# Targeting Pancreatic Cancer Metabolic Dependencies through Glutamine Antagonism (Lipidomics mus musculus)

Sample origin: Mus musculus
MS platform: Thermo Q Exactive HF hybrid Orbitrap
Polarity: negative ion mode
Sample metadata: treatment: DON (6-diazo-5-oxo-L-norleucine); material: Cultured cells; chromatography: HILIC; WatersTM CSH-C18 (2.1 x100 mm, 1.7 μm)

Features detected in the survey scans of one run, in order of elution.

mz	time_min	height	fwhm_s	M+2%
731.6930	18.79	7.2e3	12	-
721.7084	18.79	6.2e3	24	-
593.1607	18.81	2.0e4	113	-
1133.9036	18.81	1.5e4	76	-
405.8193	18.81	1.2e4	18	-
383.1428	18.81	1.2e4	79	-
1224.9142	18.81	8.2e3	70	-
373.3141	18.83	3.1e4	95	-
435.3408	18.83	2.0e4	88	-
381.1130	18.83	1.8e4	78	-
363.1618	18.83	9.1e3	84	-
401.8985	18.83	8.4e3	40	-
380.7973	18.83	7.8e3	67	-
621.4586	18.83	6.5e3	16	-
394.2879	18.85	3.0e4	128	-
375.1788	18.85	1.0e4	111	-
511.1493	18.85	8.9e3	17	-
492.7940	18.85	7.9e3	44	-
707.6928	18.85	7.0e3	24	-
454.1045	18.85	6.5e3	23	-
456.3695	18.85	6.1e3	15	-
411.1652	18.85	5.9e3	10	-
394.2627	18.87	3.8e4	206	-
368.2473	18.87	2.2e4	178	-
459.1612	18.87	9.4e3	68	-
555.2138	18.87	7.6e3	69	-
436.3352	18.87	7.0e3	34	-
397.1076	18.90	2.0e4	90	-
980.7628	18.90	1.7e4	16	-
1004.8115	18.90	1.2e4	59	-
391.1478	18.90	1.2e4	10	-
1043.8541	18.90	1.1e4	56	-
425.1029	18.90	1.0e4	80	-
441.2872	18.90	9.0e3	85	-
465.7747	18.90	7.6e3	54	-
488.3168	18.90	6.6e3	47	-
1015.8279	18.90	6.6e3	28	-
1247.9896	18.90	6.4e3	10	-
401.3019	18.90	6.1e3	33	-
588.5110	18.92	3.6e4	126	-
465.3329	18.92	1.9e4	106	-
432.8382	18.92	1.3e4	17	-
1222.9115	18.92	1.3e4	53	-
469.3179	18.92	9.7e3	79	-
368.3612	18.92	7.6e3	99	-
463.7777	18.92	6.6e3	19	-
409.2102	18.92	6.4e3	10	-
880.6086	18.92	6.0e3	10	-
977.7625	18.94	4.8e4	17	54
509.1466	18.94	1.8e4	147	-
374.8796	18.94	1.5e4	48	-
1076.8195	18.94	1.2e4	14	-
395.2428	18.94	1.2e4	88	-
353.3423	18.94	1.1e4	88	-
409.2908	18.94	1.1e4	40	-
961.7578	18.94	8.8e3	57	-
1093.8522	18.94	7.9e3	20	-
459.8575	18.96	7.6e3	38	-
1057.8761	18.96	7.4e3	32	-
1205.9428	18.96	6.7e3	61	-
417.3220	18.98	4.2e4	107	-
1004.7814	18.98	2.8e4	16	25
424.1775	18.98	1.9e4	75	-
624.5769	18.98	1.5e4	94	-
1013.8256	18.98	1.4e4	51	-
1223.9136	18.98	1.3e4	52	-
407.8162	18.98	1.3e4	48	-
1134.9062	18.98	1.3e4	56	-
1118.8649	18.98	1.1e4	16	-
382.1305	18.98	9.2e3	80	-
1110.8619	18.98	9.0e3	17	-
987.7916	18.98	8.6e3	58	-
411.2701	18.98	8.2e3	97	-
395.2662	18.98	7.6e3	5	-
490.7971	18.98	7.4e3	14	-
733.7086	18.98	6.6e3	14	-
492.1089	19.00	6.8e4	20	95
496.1028	19.00	2.8e4	17	-
788.4077	19.00	2.6e4	14	51
552.1203	19.00	1.9e4	17	-
554.1170	19.00	1.4e4	14	-
1137.8804	19.00	1.2e4	13	-
641.1835	19.00	9.6e3	14	-
643.1808	19.00	6.8e3	6	-
1101.8776	19.03	6.6e3	29	-
381.2396	19.07	2.2e4	11	-
380.2193	19.07	2.2e4	9	-
382.2351	19.07	1.7e4	9	-
378.2038	19.07	1.6e4	9	-
436.2456	19.07	1.5e4	5	-
395.2555	19.07	1.3e4	5	-
392.2196	19.07	1.3e4	5	-
394.2350	19.07	1.3e4	5	-
442.2815	19.07	1.3e4	7	-
364.1882	19.07	1.2e4	5	-
383.2555	19.07	1.2e4	9	-
450.2614	19.07	1.2e4	5	-
437.2660	19.07	1.2e4	5	-
393.2400	19.07	1.2e4	5	-
472.2920	19.07	1.1e4	8	-
406.2354	19.07	1.1e4	5	-
362.2090	19.07	1.1e4	5	-
396.2507	19.07	1.1e4	5	-
363.2292	19.07	1.0e4	5	-
352.2243	19.07	9.8e3	5	-
358.2601	19.07	9.7e3	11	-
484.3031	19.07	9.1e3	8	-
366.2284	19.07	9.1e3	12	-
452.2769	19.07	9.0e3	5	-
366.2037	19.09	2.4e4	9	-
422.2302	19.09	1.3e4	5	-
512.2979	19.09	1.1e4	8	-
482.2878	19.09	1.0e4	8	-
428.2771	19.09	1.0e4	5	-
513.2929	19.09	9.8e3	9	-
408.2509	19.09	9.5e3	5	-
364.2245	19.09	8.7e3	5	-
408.2145	19.09	8.4e3	5	-
366.2399	19.09	7.9e3	5	-
372.2031	19.13	7.0e4	5	-
390.2136	19.13	6.9e4	5	-
369.2032	19.13	6.8e4	5	-
360.2394	19.13	6.7e4	5	-
376.1979	19.13	6.6e4	4	-
433.2556	19.13	6.4e4	5	-
416.2294	19.13	6.3e4	5	-
361.1872	19.13	6.3e4	5	-
392.2294	19.13	6.3e4	5	-
389.2296	19.13	6.2e4	5	-
361.2235	19.13	6.1e4	5	-
390.2501	19.13	6.1e4	5	-
373.2345	19.13	6.1e4	5	-
415.2453	19.13	6.1e4	5	-
373.1981	19.13	6.0e4	5	-
406.2448	19.13	6.0e4	5	-
417.2245	19.13	5.9e4	5	-
448.2555	19.13	5.9e4	5	-
375.2028	19.13	5.9e4	5	-
370.2237	19.13	5.8e4	8	-
445.2557	19.13	5.8e4	5	-
417.2609	19.13	5.7e4	5	-
397.2346	19.13	5.7e4	9	-
363.2029	19.13	5.6e4	5	-
387.2140	19.13	5.6e4	5	-
402.2137	19.13	5.6e4	5	-
419.2401	19.13	5.6e4	5	-
391.2342	19.13	5.5e4	5	-
378.2136	19.13	5.5e4	5	-
434.2396	19.13	5.5e4	5	-
375.2138	19.13	5.5e4	5	-
354.1925	19.13	5.5e4	5	-
361.1982	19.13	5.5e4	5	-
432.2605	19.13	5.5e4	5	-
427.2451	19.13	5.5e4	5	-
393.2136	19.13	5.5e4	5	-
420.2606	19.13	5.5e4	5	-
460.2557	19.13	5.4e4	5	-
443.2401	19.13	5.4e4	5	-
420.2243	19.13	5.4e4	5	-
447.2713	19.13	5.4e4	5	-
431.2400	19.13	5.3e4	5	-
355.1877	19.13	5.3e4	5	-
413.2297	19.13	5.3e4	5	-
362.1823	19.13	5.2e4	4	-
365.2183	19.13	5.2e4	5	-
389.2186	19.13	5.1e4	7	-
400.2343	19.13	5.1e4	5	-
446.2762	19.13	5.1e4	5	-
353.2085	19.13	5.1e4	8	-
399.2138	19.13	5.1e4	5	-
403.2451	19.13	5.1e4	7	-
492.2817	19.13	5.0e4	7	-
402.2500	19.13	5.0e4	8	-
364.1980	19.13	5.0e4	4	-
422.2399	19.13	5.0e4	5	-
429.2608	19.13	5.0e4	5	-
459.2715	19.13	4.9e4	5	-
351.2027	19.13	4.8e4	5	-
405.2136	19.13	4.8e4	4	-
461.2508	19.13	4.8e4	5	-
446.2399	19.13	4.8e4	5	-
372.2393	19.13	4.8e4	5	-
403.2089	19.13	4.8e4	5	-
385.1984	19.13	4.8e4	5	-
379.2341	19.13	4.7e4	5	-
414.2248	19.13	4.7e4	5	-
407.2291	19.13	4.7e4	7	-
430.2448	19.13	4.7e4	5	-
406.2085	19.13	4.7e4	5	-
359.2080	19.13	4.7e4	5	-
437.2399	19.13	4.6e4	5	-
355.2240	19.13	4.6e4	8	-
476.2867	19.13	4.6e4	5	-
381.2034	19.13	4.6e4	8	-
357.1923	19.13	4.5e4	4	-
405.2245	19.13	4.5e4	5	-
375.2391	19.13	4.5e4	5	-
414.2501	19.13	4.5e4	5	-
444.2607	19.13	4.5e4	5	-
429.2244	19.13	4.5e4	5	-
